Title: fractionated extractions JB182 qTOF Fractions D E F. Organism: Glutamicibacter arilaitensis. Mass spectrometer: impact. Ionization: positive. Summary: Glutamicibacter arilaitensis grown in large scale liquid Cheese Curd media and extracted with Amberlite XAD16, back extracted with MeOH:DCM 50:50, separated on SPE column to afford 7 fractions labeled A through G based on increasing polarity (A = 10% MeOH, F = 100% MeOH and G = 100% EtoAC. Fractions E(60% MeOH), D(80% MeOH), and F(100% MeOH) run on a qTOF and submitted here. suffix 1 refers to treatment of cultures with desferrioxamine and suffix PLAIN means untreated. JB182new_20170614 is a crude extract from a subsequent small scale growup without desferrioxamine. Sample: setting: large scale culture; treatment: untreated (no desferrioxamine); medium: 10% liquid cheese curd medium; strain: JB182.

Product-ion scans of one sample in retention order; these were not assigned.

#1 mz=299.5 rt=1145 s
- 279.2:100
- 281.2:17
- 280.2:12
- 263.3:12
- 221.9:12
- 217.2:8
- 282.2:8
- 261.1:7
- 203.1:7
- 278.0:7

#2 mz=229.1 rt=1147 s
- 212.0:100
- 209.2:83
- 210.1:76
- 207.1:75
- 202.0:66
- 227.4:61
- 201.2:22
- 224.9:21
- 211.0:20
- 214.1:19

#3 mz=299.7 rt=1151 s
- 279.2:100
- 253.2:43
- 239.0:36
- 282.0:36
- 263.1:31
- 270.3:24
- 240.2:22
- 245.1:20
- 237.1:20
- 280.9:19

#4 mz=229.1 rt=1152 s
- 210.9:100
- 229.1:56
- 212.2:47
- 209.1:47
- 210.0:26
- 202.2:14
- 211.4:11
- 219.4:7
- 201.0:6
- 226.3:6

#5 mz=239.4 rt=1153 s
- 221.1:100
- 209.2:77
- 219.1:65
- 205.1:38
- 220.0:24
- 203.1:23
- 210.1:18
- 239.7:16
- 200.9:16
- 222.1:14

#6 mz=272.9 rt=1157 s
- 255.1:100
- 240.0:55
- 271.2:26
- 256.1:21
- 225.3:19
- 211.0:18
- 237.1:16
- 253.1:16
- 243.5:12
- 253.8:11

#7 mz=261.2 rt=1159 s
- 243.2:100
- 241.0:84
- 215.0:29
- 228.0:21
- 204.3:18
- 202.3:13
- 234.2:10
- 239.8:8
- 259.7:8
- 231.1:6

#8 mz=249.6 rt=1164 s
- 231.1:100
- 229.1:63
- 235.0:16
- 219.9:14
- 218.2:13
- 212.1:13
- 231.6:11
- 239.2:9
- 234.0:9
- 203.2:8

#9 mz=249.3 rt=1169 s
- 231.0:100
- 205.2:97
- 215.1:66
- 232.1:15
- 233.1:12
- 238.7:12
- 236.1:11
- 203.0:11
- 204.3:9
- 213.0:7

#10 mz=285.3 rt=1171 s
- 211.1:100
- 229.1:81
- 265.1:64
- 247.1:55
- 266.2:28
- 267.1:18
- 248.2:15
- 230.2:11
- 247.4:11
- 265.5:10

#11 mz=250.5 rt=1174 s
- 233.1:100
- 205.1:95
- 231.1:77
- 215.1:69
- 232.1:39
- 229.2:34
- 216.1:18
- 203.3:18
- 206.1:11
- 211.7:10

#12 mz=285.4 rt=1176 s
- 229.2:100
- 211.1:56
- 265.1:14
- 268.5:6
- 230.1:5
- 267.1:5
- 212.0:4

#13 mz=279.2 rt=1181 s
- 219.0:100
- 259.1:31
- 201.0:24
- 261.1:21
- 260.0:13
- 221.1:12
- 242.1:11
- 204.9:9
- 233.1:9
- 245.0:7

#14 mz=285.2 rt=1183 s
- 237.1:100
- 247.2:98
- 267.0:86
- 265.1:85
- 266.1:63
- 268.1:57
- 257.0:38
- 229.1:36
- 241.2:30
- 223.1:27

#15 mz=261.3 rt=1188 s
- 243.1:100
- 205.0:68
- 241.0:50
- 203.1:24
- 244.3:19
- 209.9:16
- 242.3:14
- 215.1:11
- 204.2:10
- 230.0:10

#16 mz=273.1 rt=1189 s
- 255.2:100
- 225.1:29
- 253.2:22
- 271.1:20
- 243.2:20
- 207.9:18
- 203.0:17
- 267.7:12
- 254.1:12
- 229.0:10

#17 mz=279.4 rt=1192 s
- 219.0:100
- 201.0:35
- 261.1:32
- 259.2:18
- 243.1:16
- 241.2:14
- 220.1:12
- 233.0:11
- 236.0:10
- 220.8:9

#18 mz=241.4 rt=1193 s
- 223.0:100
- 203.1:82
- 205.2:80
- 221.1:62
- 225.1:29
- 222.1:27
- 223.5:21
- 208.1:18
- 211.2:17
- 227.0:16

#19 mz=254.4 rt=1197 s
- 219.2:100
- 237.2:100
- 238.1:11
- 235.2:10
- 220.1:7

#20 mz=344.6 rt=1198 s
- 283.3:100
- 284.3:15
- 326.4:14

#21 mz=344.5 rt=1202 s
- 283.2:100
- 284.3:23
- 326.3:15

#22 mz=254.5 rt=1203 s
- 219.2:100
- 237.2:77
- 235.1:30
- 220.3:13
- 217.2:11
- 213.2:8
- 221.1:8
- 223.2:5
- 236.2:5
- 208.1:5

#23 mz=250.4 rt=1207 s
- 205.1:100
- 233.2:60
- 215.1:33
- 231.1:24
- 232.3:11
- 222.9:6
- 206.1:6
- 203.1:5
- 216.1:4
- 230.1:4

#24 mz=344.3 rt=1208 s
- 283.3:100
- 325.1:74
- 326.1:54
- 313.1:46
- 344.1:42
- 317.3:33
- 327.1:27
- 240.2:27
- 284.3:22
- 283.7:15

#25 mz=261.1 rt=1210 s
- 241.1:100
- 243.1:93
- 234.2:35
- 244.2:26
- 216.9:15
- 248.9:15
- 231.1:12
- 215.2:11
- 229.9:11
- 226.0:8

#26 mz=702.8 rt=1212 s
- 503.4:100
- 504.5:18
- 685.5:13
- 309.3:12
- 687.5:10
- 460.1:9

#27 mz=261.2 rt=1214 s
- 243.1:100
- 241.1:70
- 217.0:55
- 242.3:51
- 231.2:50
- 232.3:32
- 230.0:31
- 223.1:22
- 219.1:21
- 233.1:13

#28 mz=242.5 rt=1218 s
- 223.0:100
- 231.1:39
- 204.1:35
- 213.0:28
- 230.1:26
- 206.1:24
- 222.2:20
- 205.1:20
- 240.2:16
- 225.1:16

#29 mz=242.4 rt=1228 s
- 223.0:100
- 210.0:81
- 205.0:64
- 206.0:21

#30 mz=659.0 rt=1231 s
- 459.2:100
- 460.2:16
- 372.2:10
- 641.4:10
- 415.2:4
- 371.3:4

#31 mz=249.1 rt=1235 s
- 231.1:100
- 213.0:41
- 229.1:29
- 230.1:26
- 232.2:21
- 203.1:18
- 233.1:11
- 205.0:8
- 249.3:6
- 228.0:5

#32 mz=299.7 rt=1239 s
- 243.1:100
- 263.2:79
- 281.1:50
- 255.1:48
- 299.8:44
- 226.2:39
- 279.2:38
- 231.2:35
- 282.0:30
- 245.2:28

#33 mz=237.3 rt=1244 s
- 219.1:100
- 209.1:13
- 220.1:10
- 217.0:7

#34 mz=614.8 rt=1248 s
- 415.2:100
- 416.2:21
- 417.0:17
- 415.5:14
- 597.4:14
- 221.0:9
- 309.1:4

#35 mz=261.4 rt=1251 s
- 243.1:100
- 242.3:62
- 250.1:55
- 241.0:36
- 245.1:23
- 255.0:17
- 204.1:15
- 247.2:12
- 219.9:11
- 227.1:10

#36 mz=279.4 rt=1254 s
- 219.0:100
- 235.1:17
- 201.0:15
- 243.1:12
- 261.2:11
- 217.0:10
- 259.2:7
- 267.1:7
- 249.8:5

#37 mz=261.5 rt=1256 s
- 243.0:100
- 241.1:51
- 201.2:49
- 246.8:45
- 233.2:42
- 215.1:38
- 245.1:34
- 200.1:29
- 213.1:20
- 242.1:19

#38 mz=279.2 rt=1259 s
- 219.0:100
- 201.0:47
- 259.2:42
- 221.2:20
- 261.1:18
- 243.1:14
- 262.0:9
- 223.1:8
- 233.1:7
- 222.2:7

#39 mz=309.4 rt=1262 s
- 291.2:100
- 253.1:63
- 289.3:48
- 219.1:26
- 263.0:24
- 221.0:19
- 211.1:18
- 307.8:18
- 245.2:17
- 249.1:13

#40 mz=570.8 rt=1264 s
- 371.2:100
- 553.3:27
- 372.1:14
- 283.2:5
- 369.7:4

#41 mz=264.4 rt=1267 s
- 245.2:100
- 247.1:53
- 220.0:45
- 243.8:27
- 235.0:21
- 229.0:17
- 246.1:10
- 205.1:9
- 254.0:7
- 218.2:7

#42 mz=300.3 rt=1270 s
- 283.2:100
- 253.1:47
- 284.3:28
- 235.2:25
- 240.2:20
- 280.9:18
- 236.2:15
- 264.1:13
- 280.2:8
- 205.1:8

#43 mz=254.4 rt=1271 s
- 219.2:100
- 237.2:92
- 235.0:16
- 220.1:7
- 224.0:4
- 217.0:4
- 236.2:4

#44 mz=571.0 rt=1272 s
- 371.1:100
- 372.2:21
- 553.4:13
- 554.5:12

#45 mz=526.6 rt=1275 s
- 327.2:100
- 509.3:33
- 328.1:11
- 510.3:8
- 509.6:8

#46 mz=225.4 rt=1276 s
- 207.1:100
- 205.1:51
- 206.0:12
- 207.4:7
- 214.9:4

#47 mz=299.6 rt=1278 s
- 281.2:100
- 263.2:99
- 225.1:77
- 243.3:74
- 245.2:61
- 283.2:54
- 269.1:47
- 253.2:43
- 279.2:37
- 252.6:32

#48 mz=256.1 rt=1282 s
- 235.0:100
- 237.1:95
- 219.1:88
- 213.0:69
- 203.0:52
- 228.2:44
- 243.2:44
- 200.1:42
- 211.8:32
- 238.1:30

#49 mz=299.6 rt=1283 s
- 243.1:100
- 279.1:62
- 281.2:48
- 269.0:47
- 209.1:35
- 263.1:23
- 297.0:20
- 259.0:20
- 244.2:19
- 257.3:18

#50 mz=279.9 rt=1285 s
- 263.2:100
- 245.2:61
- 219.0:24
- 201.0:5
- 221.2:4

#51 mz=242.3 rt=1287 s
- 223.2:100
- 224.3:18
- 214.1:12
- 226.1:11
- 201.2:5

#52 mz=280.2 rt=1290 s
- 263.2:100
- 245.2:75
- 219.0:26
- 264.1:10
- 246.2:8
- 221.1:7
- 217.2:4

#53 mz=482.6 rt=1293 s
- 283.1:100
- 465.2:90
- 466.3:13
- 284.1:12

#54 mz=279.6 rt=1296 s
- 219.0:100
- 245.2:95
- 263.2:91
- 201.0:24
- 221.1:17
- 259.1:16
- 216.1:8
- 265.9:7
- 220.3:6
- 208.0:6

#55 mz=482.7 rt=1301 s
- 465.3:100
- 283.1:87
- 466.1:11
- 284.2:5

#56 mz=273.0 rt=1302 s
- 216.9:100
- 255.1:77
- 213.1:34
- 253.2:26
- 256.2:17
- 214.2:13
- 217.8:13
- 216.1:12
- 237.0:12
- 231.1:12

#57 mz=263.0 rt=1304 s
- 245.1:100
- 243.0:68
- 203.0:27
- 215.1:20
- 217.0:17
- 250.9:14
- 205.1:12
- 206.0:10
- 234.7:7
- 244.3:5

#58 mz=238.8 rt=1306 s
- 209.1:100
- 219.1:61
- 220.1:42
- 222.1:27
- 221.0:26
- 201.0:22
- 211.1:20
- 210.2:17
- 207.0:16
- 202.8:15

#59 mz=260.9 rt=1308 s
- 201.1:100
- 224.9:97
- 239.7:52
- 217.6:49
- 243.0:48
- 229.1:46
- 244.9:36
- 206.0:33
- 238.9:31
- 242.2:31

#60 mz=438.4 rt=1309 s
- 421.2:100
- 422.2:26
- 239.1:26

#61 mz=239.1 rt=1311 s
- 219.1:100
- 209.1:100
- 221.1:85
- 220.2:14
- 221.9:14
- 224.8:11
- 203.3:10
- 239.1:9
- 201.2:9
- 230.8:7

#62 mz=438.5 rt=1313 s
- 421.2:100
- 239.1:35
- 422.1:34

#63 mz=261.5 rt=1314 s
- 241.1:100
- 205.2:59
- 243.1:34
- 247.0:15
- 259.0:11
- 244.1:7
- 215.1:7
- 217.1:7

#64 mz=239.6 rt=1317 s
- 221.1:100
- 209.1:73
- 219.1:50
- 220.0:47
- 205.2:35
- 210.0:32
- 201.1:31
- 223.1:16
- 213.0:7
- 201.9:6

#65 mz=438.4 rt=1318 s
- 421.2:100
- 239.1:27
- 422.2:14
- 421.5:8

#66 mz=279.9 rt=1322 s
- 263.2:100
- 245.2:93
- 219.1:61
- 201.0:19
- 262.2:6
- 217.3:6
- 220.1:5
- 261.2:5

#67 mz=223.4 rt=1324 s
- 205.0:100
- 203.1:28
- 206.1:26
- 208.2:5
- 207.2:5

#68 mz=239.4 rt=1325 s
- 221.1:100
- 219.1:68
- 203.2:51
- 209.0:41
- 220.1:41
- 222.0:27
- 211.0:24
- 228.1:11
- 239.2:10
- 208.0:9

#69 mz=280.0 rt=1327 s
- 263.2:100
- 245.2:74
- 219.0:19
- 264.1:7

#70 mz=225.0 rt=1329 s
- 207.1:100
- 205.2:82
- 219.2:28
- 206.1:25
- 215.1:15
- 208.0:12

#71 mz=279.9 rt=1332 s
- 219.0:100
- 263.2:67
- 245.2:61
- 201.0:17
- 261.2:13
- 259.2:8
- 221.1:5
- 203.1:4
- 262.3:4

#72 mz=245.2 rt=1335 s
- 203.0:100
- 227.2:98
- 245.2:73
- 228.0:56
- 209.0:41
- 217.1:29
- 200.1:25
- 226.1:16
- 207.0:16
- 243.0:9

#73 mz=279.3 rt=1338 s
- 219.0:100
- 261.3:32
- 245.1:14
- 243.0:9
- 221.1:9
- 219.9:6
- 259.1:5
- 263.1:5
- 214.9:5
- 268.1:4

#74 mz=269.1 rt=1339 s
- 251.2:100
- 233.2:69
- 237.0:41
- 249.0:22
- 211.0:19
- 234.2:10
- 209.1:5
- 221.0:4
- 250.1:4
- 204.1:4

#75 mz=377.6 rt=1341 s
- 359.4:100
- 301.2:24
- 368.6:18
- 332.4:7
- 303.9:5
- 206.0:5
- 271.0:5

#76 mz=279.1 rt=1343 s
- 219.0:100
- 243.2:18
- 261.3:16
- 259.0:14
- 260.2:11
- 200.9:9
- 221.2:8
- 233.3:8
- 215.1:8
- 222.0:7

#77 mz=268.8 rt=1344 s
- 233.1:100
- 251.2:97
- 237.0:20
- 234.2:19
- 252.2:15
- 209.1:11
- 249.1:10
- 250.1:4

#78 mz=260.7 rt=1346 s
- 243.1:100
- 201.0:73
- 241.1:51
- 218.4:34
- 212.9:32
- 258.3:32
- 206.1:22
- 231.1:21
- 215.5:13
- 201.6:10

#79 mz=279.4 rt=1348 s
- 219.0:100
- 261.2:44
- 245.2:33
- 263.2:31
- 201.2:28
- 233.2:11
- 259.1:8
- 220.0:7
- 241.2:6
- 217.0:6

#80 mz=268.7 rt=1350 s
- 251.2:100
- 233.2:98
- 237.1:59
- 249.2:38
- 248.6:9
- 211.2:8
- 209.1:8
- 234.2:7
- 253.2:6
- 212.9:6

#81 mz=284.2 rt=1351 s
- 265.1:100
- 247.2:55
- 201.1:42
- 267.2:31
- 205.1:31
- 240.1:29
- 249.2:29
- 242.1:28
- 254.1:25
- 224.3:14

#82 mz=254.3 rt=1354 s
- 237.2:100
- 219.1:96
- 235.1:25
- 234.2:11
- 220.1:10
- 221.1:7
- 211.2:5
- 224.0:5
- 236.0:5
- 238.1:5

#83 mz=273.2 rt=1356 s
- 235.1:100
- 254.1:49
- 244.0:47
- 253.2:37
- 207.2:23
- 208.1:19
- 215.0:18
- 211.1:17
- 238.9:15
- 225.1:13

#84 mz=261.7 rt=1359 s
- 243.1:100
- 230.0:18
- 244.1:14
- 245.0:10
- 232.1:9
- 205.1:6
- 206.1:6
- 215.8:5

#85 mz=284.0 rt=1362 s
- 265.2:100
- 240.0:54
- 247.2:39
- 267.3:35
- 264.0:25
- 201.1:12
- 217.0:8
- 239.0:6
- 253.1:6
- 255.0:5

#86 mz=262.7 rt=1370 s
- 245.1:100
- 217.2:25
- 203.1:22
- 243.1:22
- 244.4:14
- 214.9:13
- 234.1:9
- 205.2:6
- 200.3:6
- 236.0:5

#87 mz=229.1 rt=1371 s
- 209.1:100
- 229.3:50
- 210.1:44
- 212.2:35
- 213.0:32
- 211.1:27
- 208.2:17
- 226.8:13
- 214.0:8

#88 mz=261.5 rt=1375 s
- 243.2:100
- 241.1:98
- 261.4:34
- 248.8:32
- 244.3:25
- 224.9:20
- 212.8:18
- 213.3:17
- 214.9:14
- 259.8:8

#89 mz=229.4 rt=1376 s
- 209.0:100
- 229.2:40
- 211.9:30
- 211.0:21
- 214.0:11
- 219.0:7
- 215.1:6
- 200.9:6
- 212.5:6

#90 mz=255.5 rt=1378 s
- 235.1:100
- 237.2:57
- 219.1:51
- 205.0:32
- 207.1:32
- 238.0:31
- 213.0:26
- 210.2:17
- 220.3:15
- 210.9:15

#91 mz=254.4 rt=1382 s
- 207.1:100
- 223.1:76
- 205.2:66
- 235.0:62
- 219.2:47
- 234.1:43
- 237.2:37
- 217.2:36
- 212.1:33
- 239.0:27

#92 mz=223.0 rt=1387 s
- 205.1:100
- 203.1:82
- 206.2:21
- 203.4:7
- 207.9:7
- 209.9:5

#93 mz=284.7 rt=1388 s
- 256.2:100
- 243.0:66
- 227.0:47
- 267.0:46
- 214.1:46
- 225.1:41
- 251.4:40
- 267.4:35
- 265.1:34
- 237.0:32

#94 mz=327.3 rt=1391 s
- 237.1:100
- 293.1:65
- 309.2:64
- 310.3:51
- 315.4:35
- 249.1:28
- 211.7:25
- 209.0:25
- 285.1:25
- 283.2:16

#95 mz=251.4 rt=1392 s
- 233.1:100
- 231.1:34
- 222.1:29
- 234.1:21
- 208.0:17
- 213.1:17
- 205.1:16
- 225.0:10
- 212.5:8
- 232.1:7

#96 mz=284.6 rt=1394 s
- 265.1:100
- 267.2:97
- 235.2:61
- 243.0:44
- 200.3:37
- 247.2:32
- 266.1:30
- 248.9:25
- 264.0:21
- 271.5:19

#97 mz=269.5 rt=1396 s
- 237.2:100
- 219.2:52
- 238.1:11
- 220.2:10

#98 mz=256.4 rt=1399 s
- 200.2:100
- 237.0:99
- 214.0:75
- 219.1:68
- 215.2:56
- 227.0:54
- 210.1:52
- 235.9:38
- 211.1:31
- 214.5:30

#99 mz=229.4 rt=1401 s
- 229.2:100
- 209.2:39
- 201.2:18
- 211.3:15
- 212.3:11
- 213.1:3
- 215.1:3
- 200.1:2

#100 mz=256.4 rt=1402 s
- 215.0:100
- 237.3:89
- 236.1:67
- 200.2:57
- 214.1:44
- 239.1:27
- 226.7:17
- 216.0:14
- 234.4:12
- 228.3:12
